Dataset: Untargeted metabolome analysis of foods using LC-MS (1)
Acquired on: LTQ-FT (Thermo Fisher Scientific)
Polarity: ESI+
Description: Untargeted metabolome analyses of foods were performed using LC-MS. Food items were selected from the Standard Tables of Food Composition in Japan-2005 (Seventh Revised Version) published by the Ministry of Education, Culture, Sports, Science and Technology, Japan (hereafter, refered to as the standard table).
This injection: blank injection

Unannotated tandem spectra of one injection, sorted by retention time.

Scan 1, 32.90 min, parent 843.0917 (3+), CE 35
very strong | 1946.7792
strong | 1958.8014; 1959.4567; 1991.4167
medium | 1836.3317; 1950.5354; 1961.2747; 1963.6676; 1965.8942; 1974.9065; 1980.3385; 1980.9540; 1989.5575; 1992.0631
weak | 1891.9221; 1969.2103; 1969.9978; 1999.6075

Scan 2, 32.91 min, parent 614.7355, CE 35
very strong | 515.0067; 596.0735; 597.0761
strong | 568.5532; 578.8484
medium | 439.7222; 484.8214; 515.6913; 516.4914; 560.8267; 567.7132

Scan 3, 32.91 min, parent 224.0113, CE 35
very strong | 182.8603
strong | 207.0594
weak | 172.8045; 177.8377; 200.7721; 206.0422; 214.7943

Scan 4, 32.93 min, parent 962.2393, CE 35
very strong | 452.8334
strong | 420.7776

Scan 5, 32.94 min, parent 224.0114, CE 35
very strong | 182.9536
strong | 207.0613
medium | 206.2034
weak | 177.1561; 178.1400; 196.1245; 205.0852

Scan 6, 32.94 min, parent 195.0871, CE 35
very strong | 137.9424
medium | 153.9104; 176.9955
weak | 110.0697; 151.0867; 167.0755; 170.2059

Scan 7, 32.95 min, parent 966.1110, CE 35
very strong | 922.6535
strong | 284.2309
medium | 877.6096; 920.3837

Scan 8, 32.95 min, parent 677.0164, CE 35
very strong | 504.5897; 593.8918; 659.1134
strong | 460.9537; 568.2799; 613.4524; 632.0997; 640.3703
medium | 641.3471

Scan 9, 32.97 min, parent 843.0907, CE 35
very strong | 784.6680; 820.5386
strong | 799.9266
medium | 425.3846

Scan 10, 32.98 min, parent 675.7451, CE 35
very strong | 637.7394; 656.5681; 658.0323
strong | 203.0314; 380.1211; 587.4583; 667.0934
medium | 289.1401; 463.9372; 470.2878; 550.1860; 631.8454

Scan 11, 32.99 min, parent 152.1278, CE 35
very strong | 135.0090
weak | 110.8785; 123.9742; 130.8383; 139.8822

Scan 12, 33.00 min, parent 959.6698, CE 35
very strong | 913.5722; 951.3547

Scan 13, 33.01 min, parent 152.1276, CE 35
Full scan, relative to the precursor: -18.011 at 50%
very strong | 135.0672
weak | 107.8333; 134.3576

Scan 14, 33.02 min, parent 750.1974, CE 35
very strong | 737.2960
strong | 676.9612; 702.5815; 732.7541
medium | 704.1548; 706.5446; 723.1199

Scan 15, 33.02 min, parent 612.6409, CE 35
very strong | 355.0458; 557.5663
strong | 509.9896

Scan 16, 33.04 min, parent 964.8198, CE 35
very strong | 465.4033

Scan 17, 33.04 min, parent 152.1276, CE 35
very strong | 134.9222
weak | 83.8260; 107.7783; 124.1100

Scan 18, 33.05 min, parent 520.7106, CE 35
very strong | 374.1960; 477.1157; 503.7556; 506.4597
strong | 278.7642; 456.7838

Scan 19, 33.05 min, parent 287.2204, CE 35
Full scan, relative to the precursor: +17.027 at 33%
very strong | 269.1442
strong | 189.1705; 225.0743; 226.0198
medium | 146.0048; 161.1413; 174.8031; 176.9536; 187.0368; 198.7788; 217.0002; 226.9577; 241.0836; 242.1122; 246.0609; 246.9648
weak | 231.1785; 245.1233

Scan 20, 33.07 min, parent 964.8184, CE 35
very strong | 324.1663; 925.2352
strong | 903.9098; 910.5151

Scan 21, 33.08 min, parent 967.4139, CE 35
very strong | 902.6187
strong | 904.8703; 930.6714; 948.6582

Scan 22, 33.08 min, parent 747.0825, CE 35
very strong | 368.9920
medium | 525.7327

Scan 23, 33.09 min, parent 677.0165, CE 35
very strong | 460.1627; 634.0554; 639.1755; 649.0185; 652.9922
strong | 550.7999
medium | 657.7836

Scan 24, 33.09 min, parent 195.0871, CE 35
very strong | 137.9918
medium | 153.1081; 153.9078; 163.1148; 177.0159
weak | 78.9518; 88.9167; 133.0085

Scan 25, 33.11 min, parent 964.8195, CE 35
very strong | 774.9397; 893.4208; 928.6531
medium | 398.1803; 838.0659

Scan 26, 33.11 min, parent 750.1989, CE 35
very strong | 749.7092

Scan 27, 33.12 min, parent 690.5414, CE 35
very strong | 653.3565; 655.2139; 674.6039
strong | 404.3618
medium | 593.5549; 637.1075

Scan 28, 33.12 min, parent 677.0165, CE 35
very strong | 618.9608
strong | 266.2292; 538.2306; 593.4117

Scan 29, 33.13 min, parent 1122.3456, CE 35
very strong | 890.0193; 989.9702
strong | 878.0111; 991.1235
medium | 643.8633; 678.1207; 778.0054; 779.1266; 790.2089; 791.3171; 879.0454
weak | 390.2884; 542.9369; 756.0956; 765.7402; 858.0577; 1101.8683

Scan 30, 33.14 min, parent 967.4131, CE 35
very strong | 945.2603
medium | 359.5875; 847.3107

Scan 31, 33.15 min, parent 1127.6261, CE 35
very strong | 551.4035; 667.7866
medium | 1107.2319

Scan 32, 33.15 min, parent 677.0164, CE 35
very strong | 636.7017
strong | 474.6572; 584.9818; 659.0688
medium | 539.0480; 622.9262; 634.0864; 640.4476; 658.3746; 661.8782

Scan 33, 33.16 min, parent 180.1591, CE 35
very strong | 139.1197
strong | 151.9739; 161.8837
medium | 110.0941; 163.0271

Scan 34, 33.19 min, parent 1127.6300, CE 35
very strong | 679.6667; 752.8144

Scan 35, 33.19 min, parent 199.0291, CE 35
very strong | 157.9435
strong | 120.9685; 163.1548; 181.0283
medium | 69.0385; 71.0645; 72.9918; 82.9353; 85.8630; 94.9722; 98.0256; 107.0563; 107.9621; 113.9057; 137.1068; 153.1149; 175.7861
weak | 82.0951

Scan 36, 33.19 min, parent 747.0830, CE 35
very strong | 655.2085; 726.9343
strong | 613.2258
medium | 573.5826

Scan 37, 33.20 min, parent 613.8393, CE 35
very strong | 399.0703; 505.9460; 567.9885; 577.8606
strong | 226.8424; 284.1077
medium | 357.3672; 567.1804

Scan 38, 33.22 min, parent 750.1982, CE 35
very strong | 704.1522; 732.0155
strong | 729.2711
medium | 477.7666; 481.3439; 504.3446; 507.7232; 631.8426; 636.0278; 673.0242

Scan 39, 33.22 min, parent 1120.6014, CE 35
very strong | 665.8708; 890.2852

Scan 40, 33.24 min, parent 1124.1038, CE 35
very strong | 991.5984; 992.2668
strong | 685.9181

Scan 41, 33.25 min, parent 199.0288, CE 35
very strong | 110.9993; 158.0378; 180.9784
strong | 96.8922; 163.0043; 168.8772
medium | 69.0010; 73.9432; 81.0283; 84.0740; 107.0350; 114.0919; 121.1280; 126.0248; 134.9377; 139.0340; 141.0436; 153.1501

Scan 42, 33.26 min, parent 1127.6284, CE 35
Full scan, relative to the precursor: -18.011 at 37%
very strong | 664.4451; 1088.2070
strong | 927.8191; 1030.4430

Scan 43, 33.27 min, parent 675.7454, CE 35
very strong | 640.7076; 666.3891
strong | 630.1269; 642.0584; 667.1977
medium | 249.9686; 516.2300; 602.5743; 616.7292

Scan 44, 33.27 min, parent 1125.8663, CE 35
very strong | 454.3120

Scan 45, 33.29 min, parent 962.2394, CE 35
very strong | 915.7811
strong | 456.9474
medium | 264.6895

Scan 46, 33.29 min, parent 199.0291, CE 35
very strong | 82.9620; 110.9977; 157.8618; 181.1129
strong | 68.9548; 92.8923; 94.9039; 96.9267; 106.9424; 121.0476; 125.0071; 152.9100; 163.0532
medium | 94.0125; 108.9337; 133.9665; 135.9981; 139.0593

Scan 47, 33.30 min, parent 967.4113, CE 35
very strong | 945.4226
medium | 921.6747

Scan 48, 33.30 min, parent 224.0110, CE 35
very strong | 182.9454
strong | 207.1190
weak | 136.1169; 161.8639; 164.9644; 178.0354; 178.9543; 201.0123

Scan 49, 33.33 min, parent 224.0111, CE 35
very strong | 182.9434
strong | 207.1568
medium | 166.0627; 200.8390
weak | 178.9150; 188.9597

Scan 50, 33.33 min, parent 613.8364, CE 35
very strong | 268.2527; 565.2108
strong | 493.9637
medium | 596.2983

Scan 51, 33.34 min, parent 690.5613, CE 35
very strong | 370.1396
strong | 681.3929
medium | 199.6101

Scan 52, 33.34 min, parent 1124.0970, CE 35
very strong | 992.1124
strong | 990.9983
medium | 456.9897; 738.7057

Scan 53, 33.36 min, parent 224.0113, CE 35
very strong | 182.9987
strong | 206.9912
medium | 206.0265
weak | 94.9616; 178.0434; 179.8705; 192.7874; 196.0561; 208.1964

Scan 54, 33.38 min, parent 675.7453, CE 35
very strong | 661.0599
strong | 565.3243; 619.4344; 657.2320; 667.1459

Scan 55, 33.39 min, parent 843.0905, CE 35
very strong | 713.9228; 730.1158; 807.6725
strong | 599.5628; 790.4629; 813.6498; 824.8915
medium | 815.8787

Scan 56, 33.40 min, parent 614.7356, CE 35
very strong | 597.2554; 614.7269
strong | 486.7590; 526.1672; 574.9219
medium | 593.9862

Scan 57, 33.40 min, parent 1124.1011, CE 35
very strong | 992.0471
strong | 668.9500; 891.9728; 1082.0090
medium | 1031.0376

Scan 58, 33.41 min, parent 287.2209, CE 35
very strong | 269.2712
strong | 246.0308
medium | 127.1185; 153.0999; 161.0251; 199.0441; 203.0769; 216.8096; 222.7593; 225.0112; 227.1473; 240.8691; 242.1345
weak | 246.8635

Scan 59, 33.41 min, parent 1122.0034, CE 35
very strong | 990.0547
strong | 778.2875; 991.2383
medium | 455.5009; 655.2532; 666.8738; 678.2435; 790.1270; 858.1875; 878.2096; 878.9108; 889.9874; 969.7543; 1068.4048
weak | 432.2335; 666.1318; 890.7142; 971.2007

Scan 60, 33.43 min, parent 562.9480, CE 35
very strong | 432.4345; 521.9326; 526.7210
strong | 232.7799; 412.8582; 517.0872; 518.9952; 519.8923; 523.0574
medium | 276.1410; 444.4276; 541.1492; 545.0250; 555.0373

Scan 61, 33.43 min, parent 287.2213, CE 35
very strong | 269.3078
strong | 174.8685; 198.9935; 246.0469
medium | 124.9053; 171.0658; 187.0534; 188.8987; 192.8905; 202.9656; 211.2067; 224.9959; 227.1391; 259.2880; 268.7002
weak | 142.9618; 157.1481; 231.0457

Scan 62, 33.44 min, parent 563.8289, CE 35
very strong | 346.0510; 522.0914

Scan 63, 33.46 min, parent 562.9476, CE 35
very strong | 544.9189
strong | 516.2965; 544.2292

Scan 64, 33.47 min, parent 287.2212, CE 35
very strong | 161.0765; 269.2556
strong | 110.9821; 175.1380; 241.1882; 245.2400
medium | 147.9976; 176.9107; 198.0057; 215.2133; 222.9569; 226.8542; 268.1380; 277.8152

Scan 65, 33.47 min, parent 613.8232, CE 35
very strong | 530.9565
strong | 517.1152

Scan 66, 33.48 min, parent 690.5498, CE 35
very strong | 389.1221; 574.2289; 643.8636; 649.9095; 667.4827
strong | 594.3150; 635.6478; 648.2303; 660.4925; 671.9250
medium | 582.9288; 601.3809; 602.8479

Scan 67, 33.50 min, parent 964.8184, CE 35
very strong | 942.1880
strong | 489.7761; 948.6345

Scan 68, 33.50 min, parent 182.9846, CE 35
very strong | 141.8579
weak | 138.8617; 164.9327

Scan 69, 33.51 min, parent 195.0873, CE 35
very strong | 137.9071
medium | 133.0403; 153.9650; 177.0879
weak | 121.1479; 136.8649; 149.0693; 151.1435; 153.1079; 166.9483; 173.9603; 178.9638

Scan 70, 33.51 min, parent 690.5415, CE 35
very strong | 649.5957
strong | 560.1324; 672.0266; 672.7952
medium | 644.9909

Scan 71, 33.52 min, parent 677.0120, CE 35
very strong | 627.1354; 646.9061
strong | 433.2281; 641.5316
medium | 496.4022; 506.7851

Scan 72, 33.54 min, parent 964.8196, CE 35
very strong | 918.5644; 959.1064

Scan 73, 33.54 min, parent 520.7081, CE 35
very strong | 508.7969
strong | 463.4341
medium | 351.3894; 356.3718; 484.2829; 504.2767

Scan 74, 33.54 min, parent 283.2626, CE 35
very strong | 241.2631; 265.2186
strong | 247.2030
medium | 133.1197; 194.9129; 212.9156; 229.2001; 242.0737; 259.2048; 269.9672
weak | 136.8941; 156.9269; 178.9322; 207.1544; 221.2563; 238.9076
